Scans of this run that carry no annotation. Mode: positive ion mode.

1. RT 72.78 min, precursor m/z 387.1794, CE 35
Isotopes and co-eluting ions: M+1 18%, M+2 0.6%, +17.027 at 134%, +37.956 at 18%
281.0091 : 999;
264.0796 : 959;
282.0087 : 919;
126.9861 : 807;
118.9857 : 491;
263.0518 : 454;
370.2726 : 446;
145.0236 : 361;
128.0595 : 307;
266.1862 : 302;
234.0748 : 265;
119.9897 : 246;
246.1206 : 186;
265.2792 : 177;
145.8715 : 168;
371.1023 : 125;
224.0406 : 118;
244.9944 : 102;
254.0480 : 87;
360.1634 : 85;
203.1838 : 77;
184.0457 : 70;
369.0749 : 70;
342.2564 : 68;
138.0711 : 67;
233.1258 : 65;
358.2235 : 59;
300.1855 : 47

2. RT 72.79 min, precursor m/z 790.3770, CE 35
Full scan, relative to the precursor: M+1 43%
692.4179 : 999;
527.4448 : 969;
691.7400 : 923;
732.5389 : 850;
761.6958 : 773;
534.1429 : 750;
343.6715 : 714;
663.1776 : 656;
745.2440 : 633;
615.6124 : 590;
657.1382 : 477;
671.0924 : 433;
517.3156 : 432;
316.7546 : 331;
354.7806 : 312;
467.2080 : 291;
672.0394 : 291;
545.0679 : 254;
754.7716 : 231;
621.2076 : 191;
700.2361 : 191;
723.4229 : 172

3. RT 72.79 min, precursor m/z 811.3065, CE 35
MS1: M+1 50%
650.3653 : 999;
794.5030 : 849;
781.2687 : 457;
695.7339 : 452;
649.2125 : 331;
544.2924 : 281;
735.2731 : 233;
562.2429 : 232;
475.3370 : 213;
789.9609 : 200;
352.2227 : 185;
495.4986 : 154;
399.3244 : 136;
722.6690 : 135;
737.1030 : 135;
463.0015 : 131;
665.3451 : 118;
385.3196 : 111;
321.9151 : 111;
663.6329 : 109;
429.4482 : 103;
627.3141 : 102;
370.1440 : 94;
326.1998 : 91;
606.2546 : 86;
426.1722 : 86

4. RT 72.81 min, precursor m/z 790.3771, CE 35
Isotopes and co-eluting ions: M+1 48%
772.9022 : 999;
773.7010 : 877;
455.2285 : 644;
431.1489 : 502;
755.0809 : 441;
583.2942 : 428;
423.2627 : 417;
657.3067 : 364;
484.0393 : 280;
713.2184 : 257;
278.2908 : 243;
703.4305 : 218;
473.2734 : 194;
314.0149 : 192;
304.1664 : 181;
617.6161 : 179;
572.8307 : 170;
608.9200 : 169;
281.3195 : 169;
409.0197 : 144;
534.1721 : 131

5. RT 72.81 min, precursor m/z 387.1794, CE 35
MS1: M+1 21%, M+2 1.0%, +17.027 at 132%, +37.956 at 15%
282.1366 : 999;
126.9842 : 703;
281.1232 : 502;
263.9378 : 349;
262.9726 : 346;
118.9868 : 334;
266.2109 : 304;
370.3849 : 249;
233.9180 : 230;
265.3323 : 197;
119.9995 : 128;
232.9843 : 123;
127.9383 : 119;
157.0868 : 102;
339.3626 : 101;
246.0708 : 99;
145.0576 : 87;
214.8785 : 68;
145.9660 : 67;
167.1198 : 65;
136.8721 : 62;
371.2786 : 60;
220.9112 : 54;
245.2105 : 45;
240.2335 : 41;
169.0156 : 41

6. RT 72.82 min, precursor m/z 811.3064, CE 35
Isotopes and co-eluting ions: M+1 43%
650.3416 : 999;
794.5021 : 737;
632.4806 : 446;
519.3901 : 301;
793.6890 : 281;
730.5738 : 241;
647.4976 : 225;
683.3596 : 205;
502.1669 : 172;
433.3535 : 167;
626.3297 : 165;
614.4738 : 161;
612.6473 : 149;
408.4797 : 129;
665.4832 : 106;
749.4182 : 96;
782.4326 : 85;
554.1360 : 79;
521.6280 : 74;
718.6452 : 69;
400.3835 : 68;
542.1553 : 63;
797.8161 : 63;
713.5421 : 57;
271.0359 : 52;
470.0316 : 46

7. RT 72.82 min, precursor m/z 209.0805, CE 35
152.9767 : 999;
151.0716 : 824;
177.0095 : 673;
191.0322 : 465;
177.9316 : 223;
194.0221 : 144;
181.1299 : 137;
176.0611 : 130;
167.1416 : 125;
163.0363 : 123;
148.9841 : 120;
193.0882 : 106;
173.2225 : 94;
112.8642 : 87;
109.1247 : 73;
192.0531 : 72;
102.9434 : 67;
147.1476 : 63;
165.0865 : 58;
178.9363 : 42

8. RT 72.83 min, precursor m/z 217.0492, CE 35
201.9941 : 999;
173.0533 : 129

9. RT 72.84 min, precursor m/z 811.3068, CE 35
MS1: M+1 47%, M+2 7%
794.5877 : 999;
683.2237 : 925;
665.3599 : 705;
752.2294 : 434;
631.6027 : 354;
793.1987 : 293;
711.2878 : 264;
633.4512 : 259;
604.8886 : 259;
696.5478 : 228;
740.2611 : 198;
569.2442 : 197;
653.1237 : 190;
426.1777 : 180;
650.5958 : 180;
737.2381 : 162;
678.7395 : 153;
705.5285 : 133;
719.5344 : 127;
292.2615 : 121;
583.4793 : 104;
486.5198 : 97;
649.5303 : 97;
595.6646 : 97;
546.4216 : 91;
367.0817 : 89;
780.3522 : 84;
632.6812 : 72

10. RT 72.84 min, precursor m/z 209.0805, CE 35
150.9019 : 999;
152.8467 : 970;
176.9027 : 443;
191.0313 : 242;
178.0782 : 155;
194.0725 : 147;
181.1648 : 124;
164.9866 : 78;
192.0893 : 60;
163.0923 : 57;
149.1882 : 55;
193.0676 : 50;
167.0993 : 49;
163.9778 : 47;
180.0479 : 44;
112.9398 : 41;
146.9052 : 41;
190.2186 : 41

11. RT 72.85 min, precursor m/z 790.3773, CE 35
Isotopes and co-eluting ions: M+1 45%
764.6364 : 999;
387.0477 : 919;
747.9083 : 900;
446.3112 : 790;
302.0515 : 725;
405.2476 : 586;
562.3808 : 586;
328.0620 : 534;
518.4595 : 507;
254.0890 : 481;
638.0728 : 460;
443.2817 : 456;
381.1426 : 384;
396.9727 : 371;
431.9853 : 357;
404.1522 : 325;
636.4378 : 325;
402.1489 : 256;
617.5887 : 195

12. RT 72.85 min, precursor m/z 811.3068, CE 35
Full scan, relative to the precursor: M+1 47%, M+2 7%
666.1287 : 999;
795.1954 : 650;
665.1943 : 390;
651.4080 : 383;
681.2619 : 371;
777.1496 : 315;
596.2062 : 265;
445.4508 : 260;
459.2035 : 248;
683.7925 : 230;
330.1620 : 204;
743.1244 : 201;
804.3140 : 189;
633.3727 : 188;
699.0460 : 188;
660.4684 : 182;
415.3994 : 175;
433.3409 : 174;
649.1766 : 156;
794.3682 : 153;
695.5341 : 152;
361.8315 : 146;
630.7870 : 146;
753.9784 : 146;
684.5187 : 145;
632.1442 : 140;
739.1693 : 140;
710.6854 : 139

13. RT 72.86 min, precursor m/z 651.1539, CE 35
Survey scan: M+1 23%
271.0663 : 999;
519.0497 : 652;
433.1559 : 49;
565.0914 : 47

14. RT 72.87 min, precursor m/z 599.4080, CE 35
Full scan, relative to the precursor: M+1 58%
507.3653 : 999;
581.3685 : 597;
221.1702 : 154;
563.3887 : 110;
281.2413 : 75;
489.4090 : 65;
377.3332 : 61;
441.3533 : 57;
415.4114 : 56;
493.3362 : 52;
391.4382 : 46;
209.1210 : 42

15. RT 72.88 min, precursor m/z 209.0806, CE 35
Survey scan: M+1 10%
153.0453 : 999;
151.0319 : 890;
177.0285 : 441;
191.1260 : 397;
181.0094 : 193;
178.1677 : 170;
194.1282 : 136;
180.1371 : 82;
162.9570 : 79;
167.1169 : 72;
148.9664 : 70;
138.9358 : 68;
179.1446 : 68;
147.9767 : 55;
134.0687 : 55;
190.1395 : 49;
176.1244 : 48;
116.0090 : 42;
131.1569 : 41;
193.1521 : 41

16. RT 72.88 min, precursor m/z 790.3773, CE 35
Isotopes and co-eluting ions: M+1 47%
745.9482 : 999;
536.6831 : 974;
695.2896 : 771;
773.8925 : 712;
510.4216 : 430;
600.7453 : 391;
384.1144 : 391;
404.8914 : 369;
565.2643 : 331;
661.1435 : 315;
434.3624 : 314;
774.5457 : 274;
513.3950 : 257;
426.4227 : 240;
410.4516 : 199

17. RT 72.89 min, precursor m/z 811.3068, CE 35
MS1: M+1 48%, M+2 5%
795.0298 : 999;
683.4390 : 551;
795.6668 : 487;
684.6309 : 361;
738.6168 : 346;
666.3242 : 321;
665.1380 : 301;
459.4838 : 285;
521.5485 : 280;
546.5756 : 276;
549.1394 : 262;
767.1249 : 242;
650.9839 : 209;
519.3375 : 191;
301.1909 : 164;
482.0497 : 163;
719.7055 : 162;
547.2353 : 153;
553.2172 : 149;
651.6157 : 148;
624.4203 : 133;
585.1702 : 128;
601.8088 : 121;
737.8488 : 120;
578.7734 : 115;
720.4781 : 107;
271.9349 : 99;
242.8531 : 99

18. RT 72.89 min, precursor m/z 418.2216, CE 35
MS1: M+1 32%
387.1677 : 999;
281.1521 : 77;
369.2897 : 54;
267.0447 : 52

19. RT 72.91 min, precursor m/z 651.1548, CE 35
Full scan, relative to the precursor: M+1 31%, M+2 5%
271.0919 : 999;
519.1193 : 624;
565.0402 : 59;
433.1007 : 57

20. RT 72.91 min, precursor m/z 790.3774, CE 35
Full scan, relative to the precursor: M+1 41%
775.0869 : 999;
775.7071 : 820;
749.6871 : 762;
774.1738 : 758;
507.3754 : 718;
466.2930 : 669;
657.3908 : 413;
418.7344 : 410;
243.0538 : 406;
630.5690 : 371;
587.9784 : 343;
578.8006 : 333;
542.2985 : 328;
732.4617 : 283;
601.3032 : 281;
548.9733 : 211;
763.1101 : 196;
298.3522 : 167;
700.5241 : 167;
567.8775 : 165;
606.1706 : 152

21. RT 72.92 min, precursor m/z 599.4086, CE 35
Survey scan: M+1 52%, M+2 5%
507.4301 : 999;
581.3486 : 504;
221.1477 : 138;
563.4864 : 115;
441.2451 : 105;
359.2588 : 66;
299.1826 : 57;
281.2362 : 52;
489.2689 : 50;
364.2607 : 49;
377.4308 : 43;
202.9778 : 41

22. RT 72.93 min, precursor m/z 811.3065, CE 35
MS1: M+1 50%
794.4022 : 999;
665.4025 : 779;
666.3796 : 768;
795.2349 : 768;
683.4577 : 560;
720.1091 : 546;
519.2407 : 238;
737.4551 : 212;
257.9912 : 209;
433.3861 : 206;
781.1056 : 190;
684.3215 : 187;
681.1063 : 179;
520.2830 : 163;
651.9156 : 154;
738.5496 : 127;
650.4409 : 125;
377.1569 : 121;
521.6634 : 115;
753.6137 : 113;
692.7096 : 107;
708.7445 : 106;
346.3618 : 104;
427.3745 : 104;
513.0098 : 101;
486.0161 : 101;
541.1520 : 90;
661.5347 : 88

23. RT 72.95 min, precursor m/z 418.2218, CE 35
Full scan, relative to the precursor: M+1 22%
387.1635 : 999;
369.1671 : 57;
281.1754 : 54;
267.1331 : 42

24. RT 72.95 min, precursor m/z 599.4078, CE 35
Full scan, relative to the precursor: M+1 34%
507.4271 : 999;
581.4793 : 637;
221.1396 : 110;
406.2017 : 100;
441.4160 : 72;
281.1680 : 61;
364.3340 : 53;
376.9932 : 52;
208.9673 : 51;
365.2685 : 46;
489.4282 : 45;
563.1865 : 42;
391.3261 : 40

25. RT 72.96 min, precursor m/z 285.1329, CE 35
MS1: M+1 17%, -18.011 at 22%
267.1747 : 999;
164.9856 : 676;
257.1309 : 206;
270.0397 : 206;
239.1571 : 184;
225.2467 : 171;
266.1486 : 168;
222.9077 : 157;
258.1286 : 153;
243.2296 : 114;
186.9733 : 104;
123.1028 : 102;
142.8777 : 99;
249.2760 : 87;
171.0671 : 86;
183.1501 : 86;
197.1932 : 78;
207.1566 : 72;
147.0986 : 71;
135.0600 : 67;
120.8895 : 63;
129.0276 : 55;
253.2125 : 54;
211.1998 : 52;
124.9595 : 52;
189.1093 : 50;
224.2077 : 49;
174.8238 : 46

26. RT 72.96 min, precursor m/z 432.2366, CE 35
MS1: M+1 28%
387.1313 : 999;
281.1476 : 114;
266.9381 : 71;
369.1757 : 65

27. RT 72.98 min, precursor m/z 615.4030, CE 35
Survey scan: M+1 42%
523.3063 : 999;
597.3732 : 691;
221.0264 : 130;
505.3544 : 106;
557.3683 : 100;
579.4772 : 83;
389.2062 : 73;
429.2449 : 71;
541.4504 : 62;
287.2830 : 55;
289.3276 : 54;
411.3870 : 53;
209.1094 : 49;
509.2145 : 49;
353.2825 : 41

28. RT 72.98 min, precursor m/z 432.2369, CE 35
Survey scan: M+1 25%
387.0842 : 999;
281.0917 : 81;
369.0630 : 64;
263.1495 : 51;
266.9997 : 49

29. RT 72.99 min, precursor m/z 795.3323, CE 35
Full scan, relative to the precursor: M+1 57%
409.2163 : 999;
596.6010 : 54

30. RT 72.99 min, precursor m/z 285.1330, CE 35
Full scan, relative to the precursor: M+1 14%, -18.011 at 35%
267.2280 : 999;
165.0061 : 348;
238.9645 : 343;
270.0989 : 255;
257.1818 : 184;
197.2044 : 141;
243.0581 : 118;
225.2426 : 105;
161.0600 : 94;
253.2296 : 91;
222.8917 : 89;
185.1240 : 85;
137.0496 : 83;
148.9934 : 77;
166.9083 : 74;
269.1940 : 73;
122.9960 : 71;
249.2110 : 67;
258.1453 : 65;
142.8991 : 65;
210.2143 : 65;
211.0631 : 55;
146.9012 : 55;
151.1348 : 54;
154.9618 : 53;
242.0828 : 51;
94.9431 : 49;
224.1236 : 44

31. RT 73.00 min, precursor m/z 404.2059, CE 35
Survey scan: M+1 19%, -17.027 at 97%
346.0869 : 999;
286.2059 : 229;
389.1310 : 152;
388.3418 : 88;
346.7378 : 82;
362.2586 : 49

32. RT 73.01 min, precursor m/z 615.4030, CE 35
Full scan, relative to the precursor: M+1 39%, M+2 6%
523.2991 : 999;
597.5038 : 672;
221.1767 : 126;
579.4442 : 101;
505.3157 : 85;
509.3146 : 82;
287.2750 : 73;
557.4381 : 72;
389.2673 : 63;
387.3509 : 55;
429.4128 : 53;
541.3867 : 51;
411.2951 : 51;
417.4202 : 45;
457.4218 : 43;
237.2073 : 43;
207.0501 : 43;
209.0825 : 40

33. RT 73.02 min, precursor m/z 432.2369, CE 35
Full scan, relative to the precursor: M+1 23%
387.2802 : 999;
281.0462 : 119;
369.1562 : 99;
266.9968 : 68;
263.0007 : 47

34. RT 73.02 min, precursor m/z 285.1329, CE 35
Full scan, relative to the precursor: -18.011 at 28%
267.1577 : 999;
238.9924 : 232;
270.1074 : 230;
257.1401 : 227;
266.3045 : 197;
165.0229 : 188;
243.1501 : 137;
223.0646 : 103;
185.1102 : 76;
147.0299 : 76;
253.1158 : 74;
197.1265 : 71;
249.1113 : 66;
161.1131 : 65;
258.1191 : 62;
155.0430 : 62;
271.0616 : 56;
129.1492 : 50;
182.8354 : 46;
211.1884 : 46;
241.2465 : 46;
244.0572 : 43;
119.1086 : 40

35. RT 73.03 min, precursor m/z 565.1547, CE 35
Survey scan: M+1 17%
271.0578 : 999;
433.0934 : 401

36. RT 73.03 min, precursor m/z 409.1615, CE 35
289.0850 : 999;
390.3505 : 570;
391.3680 : 373;
290.2054 : 84;
332.3537 : 56;
349.1168 : 49;
347.3332 : 49;
351.3045 : 44

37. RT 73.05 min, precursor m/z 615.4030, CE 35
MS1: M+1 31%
523.2888 : 999;
597.3536 : 592;
505.4248 : 110;
579.4304 : 109;
221.0434 : 102;
557.5401 : 87;
287.2697 : 85;
509.3158 : 60;
429.3939 : 52;
417.3600 : 50;
541.4119 : 47;
363.2243 : 45;
389.3777 : 42

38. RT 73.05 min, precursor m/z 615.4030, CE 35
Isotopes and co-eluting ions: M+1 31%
524.4473 : 999;
598.3530 : 789;
523.4877 : 266;
558.3481 : 123;
506.4420 : 101;
221.0072 : 87;
542.3951 : 81;
580.3821 : 78;
390.3056 : 64;
364.2585 : 51;
222.1098 : 47;
287.2784 : 44

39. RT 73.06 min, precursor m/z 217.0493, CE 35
201.9816 : 999;
172.9960 : 131

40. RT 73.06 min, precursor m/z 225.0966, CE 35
207.0501 : 999;
183.9210 : 370;
209.0153 : 359;
182.9808 : 232;
179.0814 : 201;
189.0947 : 141;
208.0246 : 140;
197.1145 : 135;
104.9951 : 134;
147.0900 : 130;
165.0282 : 125;
123.0246 : 99;
181.0909 : 89;
169.0872 : 74;
154.8849 : 72;
210.1571 : 57;
124.9843 : 50;
193.0714 : 46;
204.1697 : 40

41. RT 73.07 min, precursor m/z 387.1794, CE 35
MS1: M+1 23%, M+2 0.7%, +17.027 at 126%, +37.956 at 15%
371.3028 : 999;
265.1560 : 706;
331.2723 : 421;
128.0643 : 358;
282.0972 : 293;
145.8545 : 241;
121.0118 : 238;
323.6636 : 209;
246.9929 : 199;
264.1702 : 195;
233.0782 : 193;
326.2496 : 183;
353.2213 : 170;
345.4157 : 147;
312.3669 : 140;
267.3299 : 138;
137.9039 : 137;
343.1693 : 133;
235.0662 : 129;
282.9126 : 125;
261.1090 : 122;
347.1034 : 111;
360.3284 : 109;
355.9825 : 100;
372.4385 : 98;
263.0313 : 90;
155.0383 : 90;
277.2749 : 90

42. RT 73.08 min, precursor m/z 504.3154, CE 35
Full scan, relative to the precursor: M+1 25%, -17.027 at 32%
469.2849 : 999;
486.2233 : 819;
325.0650 : 544;
387.3351 : 329;
487.0481 : 284;
440.9744 : 189;
453.1394 : 183;
458.5536 : 124;
451.4228 : 118;
307.0416 : 118;
233.0666 : 115;
254.9448 : 114;
195.0064 : 82;
170.9209 : 70;
290.2992 : 68;
229.2660 : 67;
433.4270 : 67;
446.1759 : 52;
488.4256 : 50;
382.3406 : 48;
417.1136 : 47;
253.2887 : 46;
413.3415 : 46;
179.1421 : 43;
365.3153 : 43;
410.1882 : 43;
164.8623 : 41

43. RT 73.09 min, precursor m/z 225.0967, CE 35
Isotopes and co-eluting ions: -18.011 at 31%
207.0403 : 999;
183.9468 : 424;
209.0438 : 295;
179.1233 : 262;
182.8948 : 251;
208.0887 : 198;
147.0051 : 168;
196.9972 : 148;
165.0611 : 117;
168.9115 : 117;
210.0861 : 104;
181.1588 : 104;
189.1117 : 97;
104.9160 : 94;
139.0867 : 87;
167.0836 : 80;
137.0120 : 70;
125.1352 : 67;
151.0464 : 53;
149.0064 : 53;
126.9420 : 48;
110.9697 : 43;
108.9226 : 42

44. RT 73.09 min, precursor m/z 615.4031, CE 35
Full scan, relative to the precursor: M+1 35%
524.3132 : 999;
598.3416 : 869;
523.4252 : 252;
220.9714 : 119;
558.4324 : 85;
580.1330 : 74;
430.2936 : 51;
390.3334 : 47;
580.8867 : 47;
418.5087 : 46;
542.4294 : 46;
505.9626 : 46;
510.4710 : 44;
222.0721 : 43

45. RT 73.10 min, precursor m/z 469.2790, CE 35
307.1810 : 999;
451.1847 : 304;
215.1737 : 263;
415.2758 : 256;
233.2051 : 220;
433.3512 : 212;
341.2766 : 130;
323.1891 : 125;
159.0741 : 121;
239.2064 : 108;
147.1283 : 101;
171.1626 : 83;
213.1279 : 78;
287.3246 : 74;
173.2031 : 72;
257.1568 : 68;
281.2368 : 67;
377.3272 : 66;
277.2466 : 65;
397.3266 : 65;
185.1694 : 64;
263.2798 : 63;
359.2404 : 62;
231.0697 : 61;
253.1505 : 60;
305.3082 : 58;
275.2816 : 57;
209.2186 : 56

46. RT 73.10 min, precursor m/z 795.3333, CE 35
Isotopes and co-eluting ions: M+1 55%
409.3416 : 999;
737.6526 : 82;
612.1397 : 72;
331.3893 : 69;
660.7946 : 59;
516.9073 : 58;
751.4579 : 58;
525.0363 : 53;
577.3610 : 46

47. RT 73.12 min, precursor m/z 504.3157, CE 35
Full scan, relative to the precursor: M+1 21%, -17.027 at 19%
325.2113 : 999;
469.2755 : 984;
387.2507 : 252;
486.4435 : 250;
485.7843 : 218;
263.1429 : 185;
441.2043 : 126;
372.3454 : 111;
272.1688 : 92;
307.0609 : 92;
432.7979 : 83;
321.2093 : 80;
356.2732 : 72;
404.9941 : 70;
344.0640 : 65;
301.2007 : 60;
427.4898 : 58;
267.2643 : 55;
286.0581 : 53;
374.7730 : 52;
259.1895 : 49;
472.5038 : 46;
459.3171 : 45;
233.1112 : 45;
161.1734 : 42

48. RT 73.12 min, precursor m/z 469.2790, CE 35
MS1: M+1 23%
307.2242 : 999;
451.2905 : 421;
215.2029 : 413;
415.2226 : 295;
433.2213 : 215;
341.2804 : 187;
323.2101 : 164;
233.2005 : 162;
213.1812 : 122;
173.2031 : 110;
159.0847 : 100;
171.1273 : 95;
201.1061 : 82;
239.1824 : 79;
305.0971 : 79;
275.1615 : 77;
147.0447 : 75;
299.3004 : 73;
227.1582 : 72;
231.1269 : 72;
185.0630 : 71;
186.9789 : 70;
377.2851 : 66;
359.3656 : 63;
349.1824 : 61;
403.3383 : 58;
287.2164 : 58;
257.2816 : 57

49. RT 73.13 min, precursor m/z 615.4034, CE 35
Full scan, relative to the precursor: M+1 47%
598.3906 : 999;
524.4035 : 966;
523.5903 : 243;
221.1499 : 98;
558.4477 : 81;
222.1101 : 78;
389.1544 : 72;
510.4127 : 71;
390.3871 : 66;
580.5754 : 65;
364.2515 : 56;
430.3052 : 54;
522.7923 : 50;
506.4474 : 50

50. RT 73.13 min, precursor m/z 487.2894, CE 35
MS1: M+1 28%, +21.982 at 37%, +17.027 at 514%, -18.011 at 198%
441.0056 : 999;
469.2841 : 242;
367.1900 : 84;
458.8012 : 75;
451.2817 : 58;
386.9685 : 47

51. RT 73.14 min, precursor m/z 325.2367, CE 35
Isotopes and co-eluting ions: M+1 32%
233.1385 : 999;
268.1373 : 659;
307.2480 : 599;
269.1877 : 468;
215.1076 : 443;
251.2292 : 97;
135.0879 : 64;
205.1144 : 57;
149.0508 : 55;
235.1718 : 45;
289.2198 : 41

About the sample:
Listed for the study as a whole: Petroselinum crispum, blank sample
Acquired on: LTQ-FT (Thermo Fisher Scientific)
Sample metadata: organism: Petroselinum crispum; treatment: greenhouse grown; tissue: shoot; cultivar: Paramount
Dataset: LC-MS analysis of parsley
